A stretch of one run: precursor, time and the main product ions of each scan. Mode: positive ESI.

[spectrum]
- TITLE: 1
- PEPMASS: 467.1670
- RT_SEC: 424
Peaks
MZ: 133.0851 | int: 15
MZ: 187.1112 | int: 16
MZ: 194.1293 | int: 15
MZ: 213.1633 | int: 20
MZ: 221.9806 | int: 15
MZ: 225.1672 | int: 18
MZ: 241.9662 | int: 17
MZ: 245.0765 | int: 100
MZ: 259.1711 | int: 21
MZ: 271.1612 | int: 16
MZ: 277.1951 | int: 20
MZ: 317.2133 | int: 16
MZ: 407.9716 | int: 16
MZ: 462.3213 | int: 16

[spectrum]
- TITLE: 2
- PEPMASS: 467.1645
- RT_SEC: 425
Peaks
MZ: 89.0564 | int: 22
MZ: 121.0979 | int: 18
MZ: 140.0661 | int: 19
MZ: 141.0041 | int: 21
MZ: 181.1201 | int: 20
MZ: 193.0615 | int: 20
MZ: 218.9373 | int: 20
MZ: 237.2181 | int: 20
MZ: 239.9726 | int: 18
MZ: 245.0767 | int: 100
MZ: 301.2039 | int: 19
MZ: 343.7460 | int: 20
MZ: 399.0542 | int: 20
MZ: 465.2668 | int: 26

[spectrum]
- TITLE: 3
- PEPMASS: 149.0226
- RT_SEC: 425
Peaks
MZ: 116.9682 | int: 15
MZ: 121.0272 | int: 41
MZ: 121.1000 | int: 18
MZ: 127.9568 | int: 19
MZ: 146.0292 | int: 10
MZ: 149.0224 | int: 100

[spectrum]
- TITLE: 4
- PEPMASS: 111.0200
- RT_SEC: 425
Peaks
MZ: 88.0219 | int: 100
MZ: 100.0295 | int: 27
MZ: 111.0191 | int: 75

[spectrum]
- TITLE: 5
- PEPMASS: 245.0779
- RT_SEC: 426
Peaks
MZ: 82.0248 | int: 6
MZ: 98.0708 | int: 7
MZ: 117.9637 | int: 6
MZ: 124.0893 | int: 6
MZ: 157.0988 | int: 7
MZ: 159.1160 | int: 15
MZ: 163.0178 | int: 6
MZ: 175.0003 | int: 7
MZ: 176.1277 | int: 7
MZ: 189.1071 | int: 6
MZ: 204.8973 | int: 6
MZ: 212.1371 | int: 5
MZ: 219.1462 | int: 7
MZ: 245.0775 | int: 100

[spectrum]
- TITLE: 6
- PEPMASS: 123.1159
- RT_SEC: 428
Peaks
MZ: 79.0207 | int: 56
MZ: 88.0210 | int: 100
MZ: 88.0630 | int: 23
MZ: 88.0854 | int: 17
MZ: 91.8852 | int: 56
MZ: 92.0244 | int: 14
MZ: 92.0568 | int: 48
MZ: 95.9639 | int: 60
MZ: 101.0602 | int: 24
MZ: 109.1295 | int: 15
MZ: 111.0380 | int: 59
MZ: 123.1194 | int: 59

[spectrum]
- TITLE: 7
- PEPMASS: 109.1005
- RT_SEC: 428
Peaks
MZ: 78.0008 | int: 100
MZ: 87.0065 | int: 84
MZ: 97.0262 | int: 49
MZ: 99.1052 | int: 22
MZ: 109.1035 | int: 70

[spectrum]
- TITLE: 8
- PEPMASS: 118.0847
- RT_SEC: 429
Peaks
MZ: 117.7998 | int: 7
MZ: 118.0849 | int: 100
MZ: 118.2014 | int: 16
MZ: 118.2468 | int: 8
MZ: 118.2987 | int: 8

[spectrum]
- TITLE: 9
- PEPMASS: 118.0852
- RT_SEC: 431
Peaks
MZ: 118.0845 | int: 100

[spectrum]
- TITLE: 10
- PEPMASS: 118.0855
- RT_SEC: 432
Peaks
MZ: 107.4207 | int: 3
MZ: 118.0857 | int: 100

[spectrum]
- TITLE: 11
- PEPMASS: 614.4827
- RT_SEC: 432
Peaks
MZ: 89.0564 | int: 21
MZ: 133.0820 | int: 31
MZ: 146.0508 | int: 17
MZ: 177.1159 | int: 16
MZ: 221.1403 | int: 21
MZ: 240.0497 | int: 18
MZ: 277.1720 | int: 23
MZ: 293.8316 | int: 17
MZ: 425.3718 | int: 17
MZ: 471.3459 | int: 21
MZ: 490.2684 | int: 19
MZ: 494.2160 | int: 20
MZ: 597.4537 | int: 20
MZ: 614.4876 | int: 100

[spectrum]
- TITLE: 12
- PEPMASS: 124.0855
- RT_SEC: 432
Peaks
MZ: 91.0240 | int: 52
MZ: 92.0301 | int: 27
MZ: 100.0316 | int: 28
MZ: 101.0282 | int: 29
MZ: 124.0850 | int: 100

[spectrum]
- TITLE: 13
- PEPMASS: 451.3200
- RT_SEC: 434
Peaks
MZ: 108.9488 | int: 54
MZ: 147.1195 | int: 50
MZ: 153.1285 | int: 52
MZ: 173.1537 | int: 59
MZ: 177.0497 | int: 100
MZ: 189.1263 | int: 47
MZ: 207.0973 | int: 46
MZ: 208.0396 | int: 50
MZ: 317.1922 | int: 61
MZ: 327.2159 | int: 50
MZ: 337.1107 | int: 50
MZ: 374.1039 | int: 52
MZ: 405.3177 | int: 47
MZ: 433.2516 | int: 43

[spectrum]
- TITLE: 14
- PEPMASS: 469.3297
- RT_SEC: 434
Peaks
MZ: 78.9288 | int: 27
MZ: 111.0841 | int: 30
MZ: 128.0783 | int: 24
MZ: 132.1167 | int: 21
MZ: 133.0966 | int: 22
MZ: 201.1665 | int: 27
MZ: 202.1717 | int: 21
MZ: 245.0801 | int: 100
MZ: 245.1308 | int: 29
MZ: 313.2496 | int: 27
MZ: 336.1223 | int: 25
MZ: 367.6605 | int: 28
MZ: 407.2974 | int: 22
MZ: 453.3316 | int: 40

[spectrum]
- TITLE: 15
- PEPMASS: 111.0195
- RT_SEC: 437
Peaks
MZ: 79.0172 | int: 91
MZ: 88.0220 | int: 100
MZ: 100.0893 | int: 28

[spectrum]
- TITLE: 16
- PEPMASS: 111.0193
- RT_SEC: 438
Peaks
MZ: 96.0072 | int: 62
MZ: 99.0103 | int: 82
MZ: 99.0241 | int: 100

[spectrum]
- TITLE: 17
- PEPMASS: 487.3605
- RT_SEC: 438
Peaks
MZ: 93.0744 | int: 33
MZ: 179.0873 | int: 33
MZ: 233.1483 | int: 33
MZ: 245.0725 | int: 75
MZ: 250.1491 | int: 34
MZ: 270.2228 | int: 44
MZ: 295.0941 | int: 31
MZ: 311.2124 | int: 44
MZ: 334.2845 | int: 30
MZ: 435.2779 | int: 37
MZ: 451.3253 | int: 35
MZ: 453.3210 | int: 35
MZ: 459.6541 | int: 36
MZ: 487.3560 | int: 100

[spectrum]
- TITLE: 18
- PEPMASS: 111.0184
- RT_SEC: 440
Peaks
MZ: 87.0046 | int: 62
MZ: 88.0209 | int: 100
MZ: 97.0282 | int: 85
MZ: 99.0127 | int: 64
MZ: 99.1111 | int: 13
MZ: 100.0992 | int: 22
MZ: 111.0150 | int: 52

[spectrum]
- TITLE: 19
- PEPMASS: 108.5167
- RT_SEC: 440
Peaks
MZ: 86.0062 | int: 100
MZ: 87.0009 | int: 19
MZ: 87.0195 | int: 43
MZ: 90.9462 | int: 54

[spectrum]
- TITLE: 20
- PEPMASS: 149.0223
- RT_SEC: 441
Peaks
MZ: 116.9705 | int: 48
MZ: 121.0257 | int: 75
MZ: 149.0219 | int: 100

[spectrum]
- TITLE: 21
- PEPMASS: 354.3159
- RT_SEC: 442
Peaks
MZ: 111.0653 | int: 59
MZ: 121.0674 | int: 60
MZ: 163.1449 | int: 56
MZ: 176.1121 | int: 36
MZ: 181.1283 | int: 37
MZ: 230.1558 | int: 36
MZ: 233.0148 | int: 46
MZ: 251.2792 | int: 41
MZ: 277.3279 | int: 51
MZ: 292.6879 | int: 40
MZ: 297.3009 | int: 40
MZ: 331.3011 | int: 38
MZ: 338.3405 | int: 100
MZ: 354.3164 | int: 46

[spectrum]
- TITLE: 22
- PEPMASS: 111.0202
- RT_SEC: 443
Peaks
MZ: 77.9956 | int: 40
MZ: 87.0029 | int: 34
MZ: 88.0015 | int: 29
MZ: 88.0201 | int: 27
MZ: 89.0058 | int: 41
MZ: 96.0087 | int: 43
MZ: 97.0028 | int: 37
MZ: 97.0263 | int: 53
MZ: 98.0040 | int: 34
MZ: 99.0115 | int: 100
MZ: 100.0297 | int: 40
MZ: 106.0099 | int: 26
MZ: 108.9593 | int: 24
MZ: 109.0195 | int: 28

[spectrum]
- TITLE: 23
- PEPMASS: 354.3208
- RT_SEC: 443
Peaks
MZ: 95.0139 | int: 45
MZ: 114.0859 | int: 42
MZ: 115.0583 | int: 42
MZ: 131.0815 | int: 41
MZ: 139.1103 | int: 41
MZ: 153.1286 | int: 54
MZ: 218.9170 | int: 43
MZ: 246.0845 | int: 53
MZ: 268.8748 | int: 41
MZ: 277.2153 | int: 43
MZ: 331.3018 | int: 72
MZ: 331.8318 | int: 50
MZ: 332.3046 | int: 46
MZ: 338.3398 | int: 100

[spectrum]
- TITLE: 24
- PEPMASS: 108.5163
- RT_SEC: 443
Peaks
MZ: 87.0066 | int: 32
MZ: 96.0086 | int: 35
MZ: 97.5128 | int: 36
MZ: 98.5094 | int: 100
MZ: 103.7561 | int: 36

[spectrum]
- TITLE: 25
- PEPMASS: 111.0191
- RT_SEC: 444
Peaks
MZ: 77.9974 | int: 21
MZ: 79.0184 | int: 57
MZ: 87.0010 | int: 11
MZ: 88.0239 | int: 76
MZ: 96.0048 | int: 33
MZ: 97.0087 | int: 35
MZ: 98.8561 | int: 8
MZ: 98.9035 | int: 12
MZ: 99.0108 | int: 100
MZ: 100.0306 | int: 30
MZ: 100.0834 | int: 13
MZ: 109.0154 | int: 31

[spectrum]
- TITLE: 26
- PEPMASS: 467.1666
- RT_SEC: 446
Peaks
MZ: 179.1165 | int: 40
MZ: 183.1217 | int: 37
MZ: 213.1606 | int: 37
MZ: 217.1351 | int: 34
MZ: 245.0788 | int: 100
MZ: 245.1139 | int: 33
MZ: 246.0825 | int: 57
MZ: 273.0307 | int: 34
MZ: 365.2023 | int: 44
MZ: 406.2552 | int: 36
MZ: 421.9226 | int: 41
MZ: 429.3544 | int: 37
MZ: 451.2788 | int: 37
MZ: 463.1770 | int: 32

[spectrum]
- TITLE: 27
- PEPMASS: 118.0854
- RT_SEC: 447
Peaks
MZ: 91.0524 | int: 12
MZ: 114.9580 | int: 9
MZ: 118.0846 | int: 100

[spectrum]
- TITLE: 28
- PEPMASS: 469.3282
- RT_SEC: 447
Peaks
MZ: 109.0983 | int: 33
MZ: 113.0244 | int: 34
MZ: 120.0893 | int: 40
MZ: 161.0944 | int: 36
MZ: 183.1189 | int: 33
MZ: 187.1497 | int: 34
MZ: 225.1225 | int: 33
MZ: 245.0800 | int: 100
MZ: 246.0842 | int: 51
MZ: 289.2491 | int: 46
MZ: 325.2697 | int: 40
MZ: 383.7437 | int: 39
MZ: 427.2682 | int: 47
MZ: 452.3291 | int: 44

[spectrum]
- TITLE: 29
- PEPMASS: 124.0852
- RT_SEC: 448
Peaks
MZ: 123.0881 | int: 24
MZ: 123.1190 | int: 40
MZ: 124.0384 | int: 34
MZ: 124.0874 | int: 100

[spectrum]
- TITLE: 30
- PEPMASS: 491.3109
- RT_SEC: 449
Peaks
MZ: 139.0726 | int: 33
MZ: 203.0687 | int: 36
MZ: 283.0946 | int: 36
MZ: 309.9402 | int: 32
MZ: 373.0548 | int: 26
MZ: 374.0999 | int: 31
MZ: 393.8174 | int: 29
MZ: 445.2719 | int: 32
MZ: 449.4894 | int: 29
MZ: 452.9268 | int: 27
MZ: 453.3712 | int: 41
MZ: 471.3673 | int: 29
MZ: 473.3938 | int: 33
MZ: 491.3139 | int: 100

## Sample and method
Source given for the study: Homo sapiens
Acquired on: maXis
Method: UPLC-Q-TOF maXis positive mode
Material: personal beauty product
Dataset: Personal Beauty products used during T0 and T7-T9
